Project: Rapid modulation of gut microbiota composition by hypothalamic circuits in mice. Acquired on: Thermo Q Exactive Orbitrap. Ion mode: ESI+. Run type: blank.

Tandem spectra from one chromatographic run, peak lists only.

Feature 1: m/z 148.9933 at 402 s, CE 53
| m/e | int |
| ----- | ----- |
| 51.5230 | 81 |
| 67.3025 | 85 |
| 77.7127 | 100 |
| 82.1863 | 100 |
| 94.9369 | 96 |

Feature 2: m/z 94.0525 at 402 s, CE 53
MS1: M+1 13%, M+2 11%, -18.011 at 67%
| m/e | int |
| ----- | ----- |
| 74.0417 | 70 |
| 92.0012 | 100 |
| 94.0528 | 94 |

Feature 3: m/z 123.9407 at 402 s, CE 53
| m/e | int |
| ----- | ----- |
| 77.0912 | 100 |
| 79.0541 | 31 |
| 83.0604 | 35 |
| 92.0856 | 30 |

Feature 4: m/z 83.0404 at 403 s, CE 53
| m/e | int |
| ----- | ----- |
| 50.1206 | 72 |
| 57.4879 | 78 |
| 68.6064 | 80 |
| 77.6386 | 100 |

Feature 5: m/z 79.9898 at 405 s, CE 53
| m/e | int |
| ----- | ----- |
| 63.3672 | 100 |

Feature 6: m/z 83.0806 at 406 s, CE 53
| m/e | int |
| ----- | ----- |
| 64.2247 | 83 |
| 70.6350 | 85 |
| 80.8019 | 97 |
| 81.2454 | 100 |

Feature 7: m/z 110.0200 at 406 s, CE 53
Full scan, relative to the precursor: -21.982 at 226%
| m/e | int |
| ----- | ----- |
| 69.0449 | 100 |
| 77.9521 | 28 |
| 92.0050 | 52 |

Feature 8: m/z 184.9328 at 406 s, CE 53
| m/e | int |
| ----- | ----- |
| 54.2139 | 81 |
| 56.0498 | 89 |
| 56.2388 | 85 |
| 76.8665 | 93 |
| 92.0039 | 93 |
| 112.8601 | 100 |

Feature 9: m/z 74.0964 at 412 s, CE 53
| m/e | int |
| ----- | ----- |
| 74.0602 | 100 |
| 74.0965 | 5 |

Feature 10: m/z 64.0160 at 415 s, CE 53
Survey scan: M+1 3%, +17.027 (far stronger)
| m/e | int |
| ----- | ----- |
| 51.1446 | 42 |
| 64.0184 | 100 |

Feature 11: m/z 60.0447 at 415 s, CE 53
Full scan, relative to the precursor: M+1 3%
| m/e | int |
| ----- | ----- |
| 60.0447 | 30 |
| 60.0811 | 100 |

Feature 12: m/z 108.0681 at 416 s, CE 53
| m/e | int |
| ----- | ----- |
| 62.9999 | 100 |
| 67.0420 | 41 |
| 73.9817 | 37 |

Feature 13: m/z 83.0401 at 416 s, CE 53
| m/e | int |
| ----- | ----- |
| 56.6946 | 87 |
| 78.4989 | 100 |
| 80.3676 | 86 |

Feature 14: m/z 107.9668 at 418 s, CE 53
| m/e | int |
| ----- | ----- |
| 62.9998 | 100 |
| 66.0342 | 35 |
| 67.0418 | 31 |

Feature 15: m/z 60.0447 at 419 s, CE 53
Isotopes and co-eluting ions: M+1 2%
| m/e | int |
| ----- | ----- |
| 56.8110 | 100 |

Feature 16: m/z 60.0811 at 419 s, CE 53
| m/e | int |
| ----- | ----- |
| 57.9074 | 1 |
| 60.0811 | 100 |

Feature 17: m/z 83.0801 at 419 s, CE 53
| m/e | int |
| ----- | ----- |
| 50.0874 | 100 |
| 50.3968 | 90 |

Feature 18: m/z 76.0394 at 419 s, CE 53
| m/e | int |
| ----- | ----- |
| 52.4409 | 24 |
| 58.0654 | 100 |
| 64.5505 | 24 |
| 65.8182 | 25 |
| 69.4958 | 23 |

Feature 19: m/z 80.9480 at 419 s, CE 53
| m/e | int |
| ----- | ----- |
| 53.9979 | 48 |
| 54.0342 | 100 |
| 57.3472 | 1 |
| 58.3993 | 1 |
| 59.4725 | 1 |
| 59.5789 | 1 |
| 64.2960 | 1 |
| 78.4995 | 1 |

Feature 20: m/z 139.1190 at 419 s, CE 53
| m/e | int |
| ----- | ----- |
| 70.0654 | 32 |
| 92.0016 | 52 |
| 92.1103 | 57 |
| 93.0446 | 47 |
| 121.0397 | 100 |

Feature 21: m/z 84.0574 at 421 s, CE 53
| m/e | int |
| ----- | ----- |
| 53.0026 | 100 |
| 56.0498 | 78 |
| 76.9451 | 25 |

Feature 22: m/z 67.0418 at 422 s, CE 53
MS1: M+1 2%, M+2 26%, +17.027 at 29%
| m/e | int |
| ----- | ----- |
| 62.3495 | 100 |

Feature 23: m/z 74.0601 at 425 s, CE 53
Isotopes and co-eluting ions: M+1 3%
| m/e | int |
| ----- | ----- |
| 74.0602 | 100 |
| 74.0965 | 4 |

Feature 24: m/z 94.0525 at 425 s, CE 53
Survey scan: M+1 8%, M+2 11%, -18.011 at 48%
| m/e | int |
| ----- | ----- |
| 52.0185 | 100 |
| 55.9631 | 53 |
| 67.8933 | 60 |

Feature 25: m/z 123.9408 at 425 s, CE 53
| m/e | int |
| ----- | ----- |
| 50.0430 | 23 |
| 57.0223 | 23 |
| 59.0680 | 44 |
| 77.0915 | 100 |
| 83.0604 | 68 |
| 85.9452 | 30 |
| 90.9531 | 30 |
| 92.0037 | 37 |
| 96.9199 | 29 |

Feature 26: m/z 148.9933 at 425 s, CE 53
| m/e | int |
| ----- | ----- |
| 50.4036 | 64 |
| 53.5231 | 74 |
| 59.0843 | 72 |
| 65.3421 | 83 |
| 71.0077 | 82 |
| 72.2661 | 79 |
| 100.9850 | 100 |

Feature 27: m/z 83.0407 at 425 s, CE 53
| m/e | int |
| ----- | ----- |
| 54.5690 | 100 |
| 65.5714 | 96 |
| 70.9627 | 89 |

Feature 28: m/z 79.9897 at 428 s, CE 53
| m/e | int |
| ----- | ----- |
| 52.5156 | 74 |
| 54.5719 | 87 |
| 55.5701 | 75 |
| 56.9173 | 82 |
| 57.8854 | 84 |
| 59.8423 | 87 |
| 60.0850 | 73 |
| 67.3175 | 100 |

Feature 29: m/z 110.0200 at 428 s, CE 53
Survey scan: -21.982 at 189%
| m/e | int |
| ----- | ----- |
| 69.0448 | 100 |
| 82.0305 | 32 |

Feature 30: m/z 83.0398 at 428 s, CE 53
| m/e | int |
| ----- | ----- |
| 74.0965 | 100 |

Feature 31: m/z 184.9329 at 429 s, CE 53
| m/e | int |
| ----- | ----- |
| 92.0014 | 74 |
| 98.0605 | 80 |
| 144.0660 | 100 |
| 145.0356 | 81 |

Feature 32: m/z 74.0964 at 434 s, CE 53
| m/e | int |
| ----- | ----- |
| 74.0602 | 100 |
| 74.0965 | 10 |

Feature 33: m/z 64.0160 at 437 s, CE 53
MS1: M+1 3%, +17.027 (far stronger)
| m/e | int |
| ----- | ----- |
| 61.5585 | 41 |
| 64.0184 | 100 |

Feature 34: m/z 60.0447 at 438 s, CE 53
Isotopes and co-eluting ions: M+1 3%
| m/e | int |
| ----- | ----- |
| 60.0447 | 33 |
| 60.0811 | 100 |

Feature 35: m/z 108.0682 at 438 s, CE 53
| m/e | int |
| ----- | ----- |
| 62.9999 | 100 |
| 72.0809 | 56 |

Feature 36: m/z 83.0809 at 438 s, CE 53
| m/e | int |
| ----- | ----- |
| 52.0274 | 79 |
| 54.1887 | 88 |
| 57.1061 | 79 |
| 74.0966 | 100 |

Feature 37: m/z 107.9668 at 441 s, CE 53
| m/e | int |
| ----- | ----- |
| 62.9998 | 100 |
| 67.0418 | 39 |

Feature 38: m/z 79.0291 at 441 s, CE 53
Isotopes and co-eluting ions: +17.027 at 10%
| m/e | int |
| ----- | ----- |
| 52.0186 | 100 |
| 79.0292 | 13 |

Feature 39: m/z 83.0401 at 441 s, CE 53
| m/e | int |
| ----- | ----- |
| 50.1349 | 82 |
| 53.8462 | 100 |
| 54.0182 | 95 |
| 63.3941 | 92 |
| 63.6043 | 89 |
| 67.0795 | 100 |

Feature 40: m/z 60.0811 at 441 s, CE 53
| m/e | int |
| ----- | ----- |
| 60.0447 | 30 |
| 60.0811 | 100 |

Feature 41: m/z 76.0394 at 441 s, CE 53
| m/e | int |
| ----- | ----- |
| 55.8776 | 24 |
| 58.0654 | 100 |
| 62.9273 | 21 |
| 69.6226 | 24 |
| 70.1394 | 21 |
| 70.8256 | 21 |

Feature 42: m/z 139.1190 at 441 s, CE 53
| m/e | int |
| ----- | ----- |
| 53.9674 | 26 |
| 91.9997 | 43 |
| 92.0046 | 57 |
| 92.1102 | 95 |
| 121.0396 | 100 |

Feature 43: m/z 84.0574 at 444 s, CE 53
| m/e | int |
| ----- | ----- |
| 53.0026 | 77 |
| 56.0498 | 100 |
| 70.9600 | 26 |
| 74.0967 | 27 |

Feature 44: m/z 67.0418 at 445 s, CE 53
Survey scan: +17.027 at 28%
| m/e | int |
| ----- | ----- |
| 66.0340 | 80 |
| 67.0293 | 100 |

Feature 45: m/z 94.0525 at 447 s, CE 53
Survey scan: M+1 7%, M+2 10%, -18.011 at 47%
| m/e | int |
| ----- | ----- |
| 52.0186 | 100 |
| 53.0263 | 52 |
| 91.9997 | 41 |
| 94.0528 | 61 |

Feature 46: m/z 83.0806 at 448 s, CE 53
| m/e | int |
| ----- | ----- |
| 57.4067 | 80 |
| 66.4814 | 82 |
| 71.8015 | 76 |
| 74.0965 | 94 |
| 80.8989 | 100 |

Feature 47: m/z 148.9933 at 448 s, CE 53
| m/e | int |
| ----- | ----- |
| 55.9032 | 96 |
| 56.4830 | 77 |
| 63.7874 | 82 |
| 65.4261 | 97 |
| 95.3595 | 100 |
| 109.8548 | 92 |

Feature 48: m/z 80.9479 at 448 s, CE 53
| m/e | int |
| ----- | ----- |
| 53.9979 | 44 |
| 54.0342 | 100 |
| 67.0291 | 2 |

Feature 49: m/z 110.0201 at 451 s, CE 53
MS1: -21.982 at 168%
| m/e | int |
| ----- | ----- |
| 69.0452 | 100 |
| 92.0035 | 44 |

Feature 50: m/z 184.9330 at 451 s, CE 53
| m/e | int |
| ----- | ----- |
| 58.2323 | 70 |
| 59.9483 | 68 |
| 64.3794 | 71 |
| 67.9945 | 67 |
| 70.8614 | 70 |
| 75.4565 | 66 |
| 93.1127 | 82 |
| 116.6459 | 90 |
| 181.3420 | 100 |

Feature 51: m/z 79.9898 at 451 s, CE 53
| m/e | int |
| ----- | ----- |
| 50.4734 | 74 |
| 69.4259 | 98 |
| 73.1972 | 100 |
| 76.5849 | 100 |

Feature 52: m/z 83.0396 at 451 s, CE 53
| m/e | int |
| ----- | ----- |
| 58.9402 | 88 |
| 61.0012 | 100 |
| 77.0887 | 98 |

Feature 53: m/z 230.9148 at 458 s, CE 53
| m/e | int |
| ----- | ----- |
| 68.0647 | 48 |
| 92.0006 | 100 |
| 92.0055 | 53 |
| 211.9587 | 56 |

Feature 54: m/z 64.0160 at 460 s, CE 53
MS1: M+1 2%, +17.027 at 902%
| m/e | int |
| ----- | ----- |
| 51.6734 | 34 |
| 51.8309 | 42 |
| 54.1488 | 36 |
| 56.9648 | 34 |
| 64.0183 | 100 |

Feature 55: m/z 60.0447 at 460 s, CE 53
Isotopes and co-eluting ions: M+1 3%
| m/e | int |
| ----- | ----- |
| 53.9493 | 2 |
| 60.0447 | 100 |

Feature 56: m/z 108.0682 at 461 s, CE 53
| m/e | int |
| ----- | ----- |
| 62.9999 | 100 |
| 71.0566 | 35 |
| 84.1081 | 29 |

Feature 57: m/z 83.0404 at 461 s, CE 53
| m/e | int |
| ----- | ----- |
| 53.8379 | 83 |
| 61.6038 | 82 |
| 64.1001 | 100 |
| 75.8681 | 100 |

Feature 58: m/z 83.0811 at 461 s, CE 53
| m/e | int |
| ----- | ----- |
| 51.2412 | 100 |

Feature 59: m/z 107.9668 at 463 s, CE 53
| m/e | int |
| ----- | ----- |
| 56.7335 | 24 |
| 62.9999 | 100 |
| 65.6204 | 23 |
| 75.2821 | 23 |
| 91.4952 | 26 |
| 102.2159 | 24 |

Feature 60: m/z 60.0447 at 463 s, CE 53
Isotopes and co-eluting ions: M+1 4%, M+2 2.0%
| m/e | int |
| ----- | ----- |
| 53.7831 | 100 |
